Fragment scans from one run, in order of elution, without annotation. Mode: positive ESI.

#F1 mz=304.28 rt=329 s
strong (>30%): 113.06 139.01 185.91 200.95 201.08 215.10 216.90 220.04 227.88 230.95 234.90 237.87 267.91 268.42 269.05 271.42 279.89 290.91

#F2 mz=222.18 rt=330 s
strong (>30%): 116.93 134.94 136.01 137.54 140.96 152.96 158.97 200.95
medium (5-30%): 122.95 123.95 128.96 132.05 135.95 155.92 156.97 170.96 176.98 204.56

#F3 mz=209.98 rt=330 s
strong (>30%): 115.97 122.95 124.98 140.96 142.99 158.97 163.97 174.98 175.95 177.98 195.00
medium (5-30%): 95.02 97.96 104.01 105.96 143.95 146.02 161.95

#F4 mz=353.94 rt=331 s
strong (>30%): 153.09 230.94 236.92 253.86 258.89 262.88 265.28 270.43 286.98 292.92 293.05 294.90 306.90 312.93 313.92 317.38 328.88 342.84

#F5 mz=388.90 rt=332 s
strong (>30%): 175.02 331.13
medium (5-30%): 149.03 240.96 243.90 246.18 270.93 275.07 287.15 293.86 302.40 302.86 306.85 314.87 320.89 332.13 345.40 387.20

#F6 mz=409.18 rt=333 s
strong (>30%): 316.86 409.18
medium (5-30%): 107.71 196.09 230.93 247.37 274.90 282.18 310.93 311.93 312.92 317.22 320.15 342.22 352.88 380.20 388.28 409.25

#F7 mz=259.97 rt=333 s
strong (>30%): 123.09 198.92 200.93 218.94 236.95 248.94
medium (5-30%): 97.96 106.96 141.94 167.91 182.95 182.99 199.93 218.91 237.42 237.95 238.95 252.43

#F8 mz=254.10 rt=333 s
strong (>30%): 123.05 152.94 155.01 180.42 187.93 194.91 198.93 200.93 213.92 214.93 224.90 225.06 229.91 230.93 234.95 240.94 242.44 248.98

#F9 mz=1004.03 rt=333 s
strong (>30%): 177.11 511.27 748.69 855.29 944.00
medium (5-30%): 350.24 402.25 527.80 553.33 616.18 617.18 685.15 694.73 823.61 895.61 915.86 945.00 947.63

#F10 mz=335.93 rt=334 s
strong (>30%): 184.45 215.85 237.37 240.12 251.88 256.90 269.95 276.89 278.91 280.91 288.89 292.91 294.91 296.88 297.92 306.89 307.79 314.92

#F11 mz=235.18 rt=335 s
strong (>30%): 97.99 125.04 134.94 140.11 148.96 155.93 163.97 166.93 174.43 178.01 182.93 187.03 193.91 196.92 198.93 201.96 209.13 234.95

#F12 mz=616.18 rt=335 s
strong (>30%): 616.18
medium (5-30%): 129.10 318.16 320.09 405.59 422.20 425.11 460.83 462.26 466.00 469.54 478.01 507.99 519.78 527.77 531.07 557.17 614.18

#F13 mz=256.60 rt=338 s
strong (>30%): 107.09 110.98 135.08
medium (5-30%): 98.97 105.03 119.09 124.99 136.08 138.03 140.99 147.04 155.00 169.05 177.09 178.06 203.03 233.05 251.06

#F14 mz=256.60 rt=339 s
strong (>30%): 98.98 107.09 119.09 135.08 144.98 156.05 169.05 181.07
medium (5-30%): 110.98 136.09 140.99 143.03 155.00 158.01 159.00 178.05 186.01 234.95

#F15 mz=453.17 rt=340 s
strong (>30%): 91.06 105.04 147.12 166.09 207.10 215.91 233.07 241.95 271.92 300.47 303.01 315.46 317.38 332.89 340.27 386.18 417.35 453.17

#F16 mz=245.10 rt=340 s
strong (>30%): 107.09 110.98 123.04 135.08 155.00 214.15
medium (5-30%): 98.98 119.09 137.03 147.04 163.46 169.05 169.56 170.06 173.01 190.05 204.91 230.93

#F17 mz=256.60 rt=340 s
strong (>30%): 98.97 110.98 135.08 141.54 143.04 147.04 155.00 156.04 188.03 192.97 194.94 212.92 215.46 216.93 222.95 230.93 241.94 252.95

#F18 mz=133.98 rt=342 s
strong (>30%): 97.96 115.97 116.93 121.09 121.11 124.97 125.47 132.09 133.90 133.98
medium (5-30%): 97.93 126.05 134.09

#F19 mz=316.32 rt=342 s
strong (>30%): 102.09 134.11 134.94 135.08 136.93 180.95 197.42 205.91 214.88 215.95 243.29 259.91 260.89 267.91 270.92 272.92 297.92 316.33

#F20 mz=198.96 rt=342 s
strong (>30%): 138.95 140.96 156.97 158.97 174.97 176.98
medium (5-30%): 115.98 119.95 120.95 122.95 123.95 134.94 135.45 141.96 157.97 168.97 175.97 177.04

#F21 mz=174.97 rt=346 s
strong (>30%): 88.95 97.99 108.99 116.93 122.95 124.97 132.07 133.98 134.94 138.95 139.95 140.97 152.96 156.97 158.97 162.11 170.97 174.98

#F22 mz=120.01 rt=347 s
strong (>30%): 107.07

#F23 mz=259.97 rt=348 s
strong (>30%): 198.92 200.93 212.92 218.94 236.95 254.96
medium (5-30%): 124.98 133.97 135.08 180.91 194.91 211.96 215.11 230.93 234.95 238.91 248.93 250.95

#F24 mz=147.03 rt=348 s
strong (>30%): 97.96 106.00 106.97 110.52 116.93 123.97 124.02 124.97 126.97 132.08 133.07 133.99 134.10 135.94

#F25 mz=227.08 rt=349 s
strong (>30%): 107.09 110.96 126.96 135.94 144.00 152.95 155.95 160.00 160.97 173.93 180.96 182.94 183.96 191.94 196.92 197.43 200.95 201.94

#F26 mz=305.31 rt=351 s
strong (>30%): 91.06 185.44 212.24 216.89 224.90 249.90
medium (5-30%): 191.94 196.91 208.88 213.24 218.90 232.40 234.40 252.94 252.96 259.41 262.93 304.95

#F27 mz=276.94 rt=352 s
strong (>30%): 101.98 134.94 152.00 154.08 179.03 180.96 183.02 185.01 189.04 212.95 215.97 217.93 221.12 225.91 230.00 241.42 253.44 253.92

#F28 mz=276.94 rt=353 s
strong (>30%): 91.06 110.97 116.94 133.18 134.94 144.93 152.96 158.90 158.93 177.91 198.95 205.91 215.89 222.43 230.93 236.95 239.93 261.00

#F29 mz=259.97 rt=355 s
strong (>30%): 97.96 118.94 198.92 200.93 218.94 230.93 234.94 236.95 237.96 238.93 240.94 242.93 252.95
medium (5-30%): 116.93 125.98 163.02 181.99 219.94

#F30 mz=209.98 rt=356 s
strong (>30%): 97.96 106.96 122.95 124.98 127.48 128.06 134.94 135.94 138.96 140.96 142.99 156.98 170.96 171.46 174.91 176.95 176.98 194.91

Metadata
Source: Homo sapiens
MS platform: maXis
Preparation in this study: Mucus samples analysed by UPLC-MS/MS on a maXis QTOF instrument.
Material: sinus mucus
Data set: CF sinusitis samples
